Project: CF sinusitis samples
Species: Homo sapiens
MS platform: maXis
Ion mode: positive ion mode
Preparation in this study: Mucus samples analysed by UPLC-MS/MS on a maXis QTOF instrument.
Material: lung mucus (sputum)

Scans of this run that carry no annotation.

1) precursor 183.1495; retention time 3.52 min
Peak m/z	Int. [%]
88.9545	24
97.9585	43
100.9322	27
106.9626	23
112.9531	23
115.9703	28
122.9498	26
124.9762	45
133.9820	100
134.9450	26
142.9864	46
154.9521	44
158.9706	58
159.0392	24
159.9666	24
172.9701	29
174.9756	34
176.9856	34

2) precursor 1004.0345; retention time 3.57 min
Peak m/z	Int. [%]
148.0374	45
235.0417	39
276.9266	27
692.6943	37
771.2629	25
779.1980	23
797.1161	31
812.7167	37
834.5634	32
844.5973	30
872.6349	30
910.6606	32
941.0349	39
943.9990	100
944.6893	41
945.0201	47
945.9968	49
1001.5390	24

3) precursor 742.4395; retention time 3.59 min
Peak m/z	Int. [%]
173.1298	49
181.0963	50
187.0691	41
195.1269	37
230.1489	41
310.2172	49
411.2611	40
496.3278	43
524.3148	100
528.7418	42
529.3616	43
531.8995	53
532.3081	40
567.4025	49
572.6578	39
615.7302	39
620.2918	71
646.6076	45

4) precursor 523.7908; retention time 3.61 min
Peak m/z	Int. [%]
116.0719	58
120.0797	88
143.1245	44
173.0870	40
226.1214	62
227.2296	38
261.1676	39
328.3857	39
348.8629	39
381.2021	46
383.7008	50
416.8496	39
424.4827	47
444.8524	40
463.9998	42
507.5022	100
511.2878	38
521.7525	43

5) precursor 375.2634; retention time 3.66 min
Peak m/z	Int. [%]
158.1197	46
216.9357	39
244.9473	33
256.9362	32
276.9167	43
287.8725	36
301.2303	31
307.3543	33
308.8844	35
312.8003	32
312.9121	100
313.9065	40
319.8796	32
327.9062	31
330.9240	81
334.9073	38
340.1049	32
356.8757	34

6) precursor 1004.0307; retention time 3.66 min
Peak m/z	Int. [%]
133.9893	45
168.0691	53
182.0833	56
293.1030	34
314.1181	37
545.7631	41
565.3043	38
723.1561	35
792.9523	43
797.1948	46
837.1526	39
860.3326	39
890.9612	49
903.8987	50
944.0066	100
946.2681	29
989.0946	34
1000.8841	36

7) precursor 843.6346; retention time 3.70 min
Peak m/z	Int. [%]
155.0463	24
213.1185	14
213.1621	18
229.1604	36
276.0992	18
514.2531	13
663.6876	16
667.3534	17
696.7177	15
697.7582	16
723.8253	14
728.8833	19
736.3710	26
740.7520	17
778.7092	13
782.4068	15
841.2229	17
843.6285	100

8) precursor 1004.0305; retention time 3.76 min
Peak m/z	Int. [%]
138.0511	19
186.0741	21
204.0875	19
366.1451	19
528.2156	18
685.2295	23
714.2248	28
725.6577	22
808.7104	18
833.2932	28
846.9471	28
870.6137	24
885.7649	33
912.6496	31
944.0170	100
944.9979	47
990.1589	30
999.7637	25

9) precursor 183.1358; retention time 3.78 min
Peak m/z	Int. [%]
88.9578	29
97.9657	49
97.9915	51
107.9606	32
113.9638	52
115.9677	77
116.9335	28
116.9689	29
133.9788	100
134.0953	28
134.9464	28
134.9771	31
140.9600	46
142.9856	64
143.9964	50
157.0177	28
159.9691	44
165.0252	27

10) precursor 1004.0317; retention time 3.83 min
Peak m/z	Int. [%]
168.0688	29
204.0823	51
216.1362	28
314.0828	28
366.1375	28
380.1459	30
413.1764	27
466.7303	35
679.7391	25
690.3497	27
794.6906	30
860.0407	24
877.5922	24
879.6333	29
884.9773	25
916.0859	49
943.9955	100
945.0068	46

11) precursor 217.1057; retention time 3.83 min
Peak m/z	Int. [%]
116.9324	49
124.9951	33
133.0464	34
133.9893	37
138.0441	44
149.0537	38
152.9559	41
153.9726	44
155.9248	35
158.9312	40
161.0483	34
171.9638	45
173.9310	53
181.9881	100
185.9438	34
191.0616	34
195.0713	34
206.9377	40

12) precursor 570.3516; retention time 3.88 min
Peak m/z	Int. [%]
136.0730	35
160.0925	34
183.1491	52
184.1543	41
211.1432	100
236.0833	35
248.1316	33
314.2098	31
332.1363	40
368.6743	31
392.8616	32
405.2975	46
428.8526	40
438.8386	42
439.2543	34
451.3463	32
493.8170	31
570.3518	39

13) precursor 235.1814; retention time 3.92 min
Peak m/z	Int. [%]
146.9159	68
152.9519	74
157.0077	72
161.9588	71
168.9213	66
170.9605	82
172.9805	80
174.9703	69
175.9114	65
186.9003	72
188.9794	72
189.9573	68
191.9429	69
198.9245	74
200.9128	65
200.9438	100
204.9371	69
209.9605	67

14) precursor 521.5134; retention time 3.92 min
Peak m/z	Int. [%]
320.8949	50
330.8607	62
359.8092	52
380.8330	71
399.8389	46
403.9124	52
424.9913	61
432.8451	51
442.4879	100
451.4892	55
456.8511	46
472.8711	58
480.4726	68
499.4808	67
507.4915	52
507.5013	45
507.5154	54
519.3611	48

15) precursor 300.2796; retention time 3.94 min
Peak m/z	Int. [%]
140.1440	100
171.1323	31
188.9137	28
194.9091	44
201.1300	23
209.1530	36
224.9493	22
230.9225	27
232.9320	24
249.9060	23
250.8855	22
263.7380	26
264.2352	22
265.9526	25
276.9167	27
279.0237	24
279.9135	24
282.9067	24

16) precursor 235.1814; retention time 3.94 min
Peak m/z	Int. [%]
107.0506	31
136.9310	39
138.9787	35
146.9135	36
146.9473	29
148.9225	34
150.9183	33
156.9179	34
167.9191	45
174.9888	29
183.9464	37
186.9330	36
191.9394	31
198.9193	62
200.9438	35
209.9288	31
215.9198	38
218.9395	100

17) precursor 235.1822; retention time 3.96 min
Peak m/z	Int. [%]
97.9908	46
104.9871	43
138.9646	44
150.9549	50
154.0220	43
156.9728	45
164.9409	57
168.9214	70
179.0133	48
180.9732	43
191.9487	52
198.9242	75
198.9654	46
199.9170	52
200.9173	57
200.9446	100
202.9575	63
218.9433	81

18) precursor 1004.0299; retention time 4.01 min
Peak m/z	Int. [%]
124.0490	24
169.0584	33
204.0904	32
274.0956	33
354.1875	29
366.1451	24
372.1752	26
399.1786	20
451.1899	23
489.2415	26
678.3855	22
811.6505	24
847.6829	23
869.6568	26
892.4945	23
901.6144	17
944.0009	100
944.9962	32

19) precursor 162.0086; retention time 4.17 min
Peak m/z	Int. [%]
97.9573	85
101.9560	48
115.9691	49
116.9326	83
118.0563	44
122.0687	50
124.9731	60
127.9401	52
133.9805	62
134.0976	49
134.9417	100
139.9729	58
140.0318	42
142.9851	75
146.9698	61
149.1169	50
149.1387	58
152.9716	44

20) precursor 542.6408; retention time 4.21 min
Peak m/z	Int. [%]
126.9474	21
144.0760	23
188.1076	22
395.4867	21
397.8119	23
442.4816	32
451.4910	37
462.3294	21
464.5187	21
480.4820	71
483.0586	21
489.4944	23
498.4969	100
498.9995	21
499.4856	21
507.5090	51
508.0303	47
510.0015	22

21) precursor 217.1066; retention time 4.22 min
Peak m/z	Int. [%]
95.0870	43
97.9947	43
112.9235	52
134.9458	70
138.9505	43
146.9973	52
156.9598	51
158.9739	50
171.9638	60
173.9268	46
181.9920	49
183.9329	53
183.9525	48
188.9766	42
199.9970	81
209.0761	56
212.9234	46
217.1028	100

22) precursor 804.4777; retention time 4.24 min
Peak m/z	Int. [%]
129.1001	75
161.0407	61
218.1480	64
225.1314	95
277.1519	61
285.1506	73
310.8217	100
616.0858	68
637.7062	61
640.7606	61
667.7647	68
687.6959	64
698.4102	78
715.6935	69
727.2078	64
733.2150	69
738.9114	68
756.7077	73

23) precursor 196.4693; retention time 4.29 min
Peak m/z	Int. [%]
118.0520	19
120.9367	16
121.0330	18
124.9729	17
134.9457	18
136.9753	19
138.9514	85
139.9541	16
142.9935	16
143.9471	17
154.9447	24
156.9627	100
162.9761	24
170.9725	20
174.9466	19
174.9735	82
175.9780	20
183.9194	19

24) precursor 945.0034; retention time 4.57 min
Peak m/z	Int. [%]
120.0846	45
121.0921	36
136.0800	58
150.0564	36
199.1844	38
200.1772	39
213.0924	47
214.0726	39
309.1713	44
339.2833	61
371.1968	52
532.2576	45
546.2421	38
636.7266	58
666.3101	44
782.6963	63
893.7673	54
944.9943	100

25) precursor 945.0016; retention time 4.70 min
Peak m/z	Int. [%]
120.0789	79
129.1024	43
147.0771	40
227.1726	48
278.1932	61
297.1956	49
336.1818	52
343.1323	50
354.1801	45
478.2225	40
485.3271	52
632.3450	44
694.6914	43
768.1819	69
769.2358	57
853.1151	41
867.1057	52
944.9976	100

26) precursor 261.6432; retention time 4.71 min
Peak m/z	Int. [%]
115.9659	28
124.9773	29
143.9947	44
164.9255	31
164.9818	31
172.9675	31
189.0259	33
189.0477	28
200.9228	97
202.9232	28
204.9385	32
206.9377	33
213.0662	28
216.9474	32
218.9395	81
230.9362	51
236.9511	100
254.9608	47

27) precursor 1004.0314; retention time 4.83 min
Peak m/z	Int. [%]
145.0835	31
186.0795	39
245.1280	31
253.1191	30
275.1048	25
286.1328	37
352.1230	28
357.1489	34
795.9478	32
834.6668	25
856.0532	31
870.6078	29
871.2950	29
890.7236	31
915.5800	26
926.8576	28
943.9996	100
945.0165	46

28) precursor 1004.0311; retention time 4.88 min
Peak m/z	Int. [%]
158.0943	32
198.1297	34
200.1434	25
217.0852	51
228.1725	18
245.1311	22
298.1296	22
304.6874	42
601.3407	36
809.6842	23
815.8459	26
845.9396	21
862.2834	20
876.6373	27
877.6865	28
917.5683	38
944.0000	100
944.9768	33

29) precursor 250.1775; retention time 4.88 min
Peak m/z	Int. [%]
118.9185	45
136.9287	48
149.0634	43
150.0150	48
168.9704	46
170.9657	48
173.9226	52
179.9145	43
182.9366	59
190.9763	44
191.9434	52
200.9607	45
203.9170	57
208.9208	45
212.9239	100
225.9264	44
234.9423	74
247.9341	45

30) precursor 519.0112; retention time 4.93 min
Peak m/z	Int. [%]
197.1225	54
378.7928	45
386.4776	49
398.8684	47
399.3615	49
413.8644	47
419.3197	50
424.4991	53
426.9918	48
442.3058	55
442.4858	51
451.4985	53
460.4954	49
467.3583	59
476.2982	48
498.4913	100
498.9828	53
500.5044	53
